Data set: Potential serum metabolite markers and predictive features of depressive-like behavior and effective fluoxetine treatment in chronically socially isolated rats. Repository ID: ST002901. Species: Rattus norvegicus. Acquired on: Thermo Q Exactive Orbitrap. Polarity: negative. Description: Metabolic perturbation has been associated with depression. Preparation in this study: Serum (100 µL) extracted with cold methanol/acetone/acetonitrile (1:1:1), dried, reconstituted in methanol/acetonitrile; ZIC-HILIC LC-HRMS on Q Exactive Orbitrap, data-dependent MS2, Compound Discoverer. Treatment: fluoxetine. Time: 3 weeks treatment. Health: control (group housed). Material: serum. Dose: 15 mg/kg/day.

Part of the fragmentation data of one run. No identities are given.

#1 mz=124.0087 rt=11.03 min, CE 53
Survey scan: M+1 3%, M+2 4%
79.9578, 100
124.0087, 35

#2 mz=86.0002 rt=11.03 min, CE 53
71.5578, 30
72.8038, 34
86.0003, 100

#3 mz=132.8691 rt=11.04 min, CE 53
58.1585, 4
61.7631, 3
71.0139, 5
71.7569, 3
74.6706, 4
115.0051, 5
132.8692, 100

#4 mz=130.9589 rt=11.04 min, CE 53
85.0299, 80
85.0664, 100
114.0212, 80

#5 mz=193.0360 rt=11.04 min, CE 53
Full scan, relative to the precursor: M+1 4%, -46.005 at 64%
50.8727, 72
56.0137, 71
62.6760, 90
67.6658, 73
72.9933, 79
82.2885, 100
83.8957, 81
121.4124, 83
168.7845, 90

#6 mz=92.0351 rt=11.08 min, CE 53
54.0238, 7
89.9881, 8
92.0352, 100

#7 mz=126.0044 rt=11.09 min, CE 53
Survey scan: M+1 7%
81.9536, 100
126.0047, 42

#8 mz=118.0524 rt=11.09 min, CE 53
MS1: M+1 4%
72.0091, 45
74.0248, 100
78.9851, 16
118.0526, 45

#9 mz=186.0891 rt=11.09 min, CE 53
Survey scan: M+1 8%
57.0456, 100
87.8733, 49
101.0734, 73
168.0798, 67

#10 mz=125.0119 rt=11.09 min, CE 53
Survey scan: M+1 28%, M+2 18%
79.9577, 100
80.9573, 30
80.9618, 6
91.9734, 3
125.0128, 40

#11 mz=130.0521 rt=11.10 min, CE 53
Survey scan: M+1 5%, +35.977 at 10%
64.0229, 13
65.0761, 15
74.0251, 16
95.9662, 15
128.0370, 48
130.0522, 100

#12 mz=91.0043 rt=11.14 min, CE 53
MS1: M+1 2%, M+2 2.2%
52.9352, 75
79.0016, 92
87.9517, 100

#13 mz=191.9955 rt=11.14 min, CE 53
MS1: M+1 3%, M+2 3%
79.9577, 100
124.0086, 60

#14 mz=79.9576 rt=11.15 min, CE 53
79.9577, 100

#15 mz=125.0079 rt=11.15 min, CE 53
79.9578, 100
80.9573, 29
80.9620, 4
125.0118, 39

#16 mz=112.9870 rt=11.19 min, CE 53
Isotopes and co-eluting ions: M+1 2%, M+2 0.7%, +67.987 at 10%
62.0234, 16
68.9959, 28
84.9912, 100
85.0301, 24
112.9872, 20

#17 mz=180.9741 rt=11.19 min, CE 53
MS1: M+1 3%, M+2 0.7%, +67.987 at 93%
50.9962, 9
53.7768, 9
66.4736, 11
75.8282, 11
91.9764, 18
97.3180, 10
101.6432, 11
112.9871, 100
126.5172, 12
166.6857, 10

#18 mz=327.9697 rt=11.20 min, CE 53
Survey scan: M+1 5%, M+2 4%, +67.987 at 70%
79.9578, 100
124.0087, 93
191.9958, 18

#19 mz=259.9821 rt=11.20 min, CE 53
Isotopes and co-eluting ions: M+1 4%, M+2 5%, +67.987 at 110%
79.9577, 100
91.9765, 4
124.0086, 78
191.9959, 8

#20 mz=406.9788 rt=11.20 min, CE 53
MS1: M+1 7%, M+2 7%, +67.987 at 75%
79.9577, 100
91.9742, 7
124.0087, 85
191.9949, 7
202.9307, 3
271.0044, 18
293.8699, 4
310.3346, 4

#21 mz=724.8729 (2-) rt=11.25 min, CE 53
112.9872, 100
180.9740, 6
248.9602, 5
316.9473, 7
384.9350, 7
452.9229, 31
520.9100, 19
588.8983, 43
656.8854, 8
724.8722, 3

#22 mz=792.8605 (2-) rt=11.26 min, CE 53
112.9871, 100
180.9740, 10
248.9601, 9
316.9477, 7
384.9348, 13
452.9236, 13
520.9104, 52
588.8987, 33
656.8862, 60
724.8745, 18
792.8625, 9
860.8495, 4
928.8332, 4
996.8309, 4
1064.8141, 4

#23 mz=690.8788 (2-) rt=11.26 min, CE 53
112.9869, 100
173.0746, 4
180.9743, 10
248.9603, 16
272.3333, 4
316.9470, 13
384.9367, 7
452.9223, 6
468.5033, 3
491.2572, 4
520.9116, 12
588.8923, 8
656.8856, 15
724.8680, 5
792.8671, 12
860.8433, 5
928.8420, 8
996.8312, 5

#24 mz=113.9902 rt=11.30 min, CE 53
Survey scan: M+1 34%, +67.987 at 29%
68.2861, 18
88.8154, 19
91.9741, 100
95.6315, 26
98.1594, 20

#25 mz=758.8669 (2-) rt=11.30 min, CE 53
112.9871, 100
180.9744, 12
248.9602, 11
316.9476, 8
384.9342, 9
452.9216, 9
520.9120, 12
588.8983, 11
656.8866, 8
724.8720, 8
792.8563, 11
860.8521, 8
928.8333, 12
996.8240, 6
1064.8112, 7
1132.7953, 6

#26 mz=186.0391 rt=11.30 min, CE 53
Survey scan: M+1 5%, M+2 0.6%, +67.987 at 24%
72.0092, 35
74.0249, 58
118.0525, 100

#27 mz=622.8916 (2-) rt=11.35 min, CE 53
86.1332, 47
91.9722, 93
91.9777, 100
166.2654, 57
322.9661, 51
631.2528, 55
831.3840, 57
916.7859, 69
1000.0338, 60
1117.3131, 54

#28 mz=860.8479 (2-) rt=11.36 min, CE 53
180.9740, 26
248.9604, 22
316.9471, 11
384.9359, 12
452.9225, 22
520.9097, 24
588.8978, 99
656.8861, 44
724.8740, 100
792.8609, 36
860.8500, 20
928.8394, 6
996.8320, 10
1064.8120, 10
1132.8003, 8
1200.7739, 9
1268.7766, 10
1336.7681, 7

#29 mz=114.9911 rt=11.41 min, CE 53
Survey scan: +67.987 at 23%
91.9735, 98
104.8014, 100

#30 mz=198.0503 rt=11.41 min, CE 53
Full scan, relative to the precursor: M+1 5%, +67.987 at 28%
88.0411, 100
130.0635, 15

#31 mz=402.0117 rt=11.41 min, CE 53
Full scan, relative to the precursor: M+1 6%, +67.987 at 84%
88.0410, 100
112.9868, 13
130.0636, 15
180.9741, 5
198.0508, 7
266.0381, 7
334.0241, 10

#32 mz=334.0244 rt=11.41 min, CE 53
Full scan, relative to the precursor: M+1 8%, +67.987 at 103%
88.0411, 100
101.9367, 4
112.9872, 10
127.9933, 3
129.8647, 3
130.0635, 13
198.0502, 10
240.0804, 3

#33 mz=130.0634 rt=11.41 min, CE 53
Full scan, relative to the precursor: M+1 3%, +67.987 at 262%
88.0411, 100

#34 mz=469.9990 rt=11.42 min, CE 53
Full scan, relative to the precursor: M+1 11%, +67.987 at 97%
88.0410, 100
92.0177, 3
112.0533, 4
112.9871, 23
130.0637, 20
198.0505, 5
248.9609, 20
334.0264, 16
402.0128, 10

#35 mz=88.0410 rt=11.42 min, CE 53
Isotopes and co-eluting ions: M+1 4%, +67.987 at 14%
68.9235, 2
88.0411, 100

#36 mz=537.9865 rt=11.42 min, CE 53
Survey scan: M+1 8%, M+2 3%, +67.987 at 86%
88.0410, 100
91.9725, 7
91.9775, 4
112.9869, 45
130.0632, 24
156.0293, 5
162.0656, 3
180.9742, 4
198.0503, 5
221.0405, 4
248.9607, 5
316.9480, 17
334.0256, 6
402.0131, 16
449.3559, 4
464.8104, 3
514.8707, 3

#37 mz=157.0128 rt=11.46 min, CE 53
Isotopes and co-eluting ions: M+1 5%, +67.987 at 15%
89.0250, 100
91.9725, 5
91.9784, 4

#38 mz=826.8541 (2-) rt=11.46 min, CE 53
140.2927, 7
146.3120, 9
180.9741, 71
218.7435, 9
221.7728, 9
248.9606, 100
316.9484, 50
352.0912, 10
384.9361, 38
452.9218, 44
520.9092, 45
588.8985, 44
656.8870, 42
681.1621, 14
713.9078, 12
718.5435, 12
724.8752, 44
792.8615, 40
860.8448, 59
928.8339, 68
996.8241, 71
1064.8065, 74
1104.5380, 12
1132.8013, 62
1200.7941, 59
1268.7745, 41
1336.7523, 22

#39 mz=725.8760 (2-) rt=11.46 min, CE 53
112.9870, 100
113.9904, 19
180.9738, 5
248.9606, 5
316.9475, 5
452.9263, 15
453.9279, 22
520.9147, 4
521.9160, 14
588.9005, 10
589.9006, 33
657.8872, 7
725.8749, 6
861.8710, 3
1219.8252, 4

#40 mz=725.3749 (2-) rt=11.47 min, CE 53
112.9871, 100
180.9742, 7
248.9601, 6
316.9471, 10
384.9351, 7
452.9231, 29
520.9100, 17
588.8984, 40
656.8862, 8

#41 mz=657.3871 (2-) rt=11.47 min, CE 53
112.9871, 100
180.9732, 4
248.9604, 4
316.9472, 6
384.9355, 26
452.9232, 19
520.9103, 38
588.8990, 10

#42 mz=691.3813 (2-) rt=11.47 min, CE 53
112.9871, 100
127.3483, 4
153.3488, 3
180.9747, 6
232.0057, 4
237.9460, 4
248.9607, 10
279.3937, 3
304.9221, 3
316.9482, 9
384.9342, 7
452.9227, 9
520.9107, 9
588.8970, 15
656.8842, 11
657.8925, 4
724.8687, 11
792.8564, 9
860.8487, 7
907.4472, 4
928.8361, 4
996.8210, 4

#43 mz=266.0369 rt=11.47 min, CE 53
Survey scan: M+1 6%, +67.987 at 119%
88.0410, 100
91.9713, 18
91.9774, 36
198.0505, 21

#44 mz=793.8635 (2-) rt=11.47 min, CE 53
112.9871, 100
113.9896, 13
180.9741, 5
202.0815, 4
226.3266, 3
227.7408, 4
248.9606, 13
249.9650, 7
316.9493, 7
384.9349, 14
385.9399, 7
452.9226, 6
520.9120, 15
521.9130, 28
550.3407, 5
589.9017, 17
656.8826, 10
657.8906, 37
725.8738, 9
775.6495, 6
793.8633, 14
861.8413, 6
1066.8175, 6

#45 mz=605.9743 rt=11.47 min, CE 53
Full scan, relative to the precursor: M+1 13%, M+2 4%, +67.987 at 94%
52.0337, 7
88.0410, 100
89.9211, 10
112.9871, 57
130.0636, 16
197.7862, 11
433.3205, 10
470.0014, 20

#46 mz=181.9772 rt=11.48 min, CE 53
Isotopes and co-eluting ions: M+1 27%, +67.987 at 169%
54.5511, 65
79.6271, 78
86.6389, 71
91.9746, 100
106.8276, 98
149.9110, 83
163.2484, 91

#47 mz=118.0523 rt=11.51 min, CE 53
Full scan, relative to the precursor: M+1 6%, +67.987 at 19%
59.9161, 4
72.0092, 54
74.0249, 100
118.0525, 32

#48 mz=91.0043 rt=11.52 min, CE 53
58.4231, 91
66.2113, 100
67.1642, 98
69.8855, 100
71.7196, 99

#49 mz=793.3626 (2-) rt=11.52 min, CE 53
112.9871, 100
180.9740, 11
248.9607, 12
316.9481, 8
384.9347, 14
452.9228, 14
520.9107, 44
588.8981, 26
656.8866, 50
724.8740, 15
860.8522, 5
928.8353, 4
996.8235, 5
1064.8053, 4
1132.7960, 4

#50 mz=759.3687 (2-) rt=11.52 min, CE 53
112.9871, 100
180.9736, 12
248.9605, 14
316.9472, 10
384.9330, 8
452.9230, 8
520.9113, 8
588.8992, 10
656.8884, 8
724.8754, 7
792.8571, 9
860.8521, 10
928.8409, 7
929.8419, 3
996.8348, 8
1064.8104, 8
1132.8011, 4

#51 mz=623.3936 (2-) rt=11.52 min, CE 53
98.7476, 89
102.5058, 98
114.4028, 91
117.7885, 86
140.9841, 88
220.2602, 97
261.1838, 100
672.7206, 98
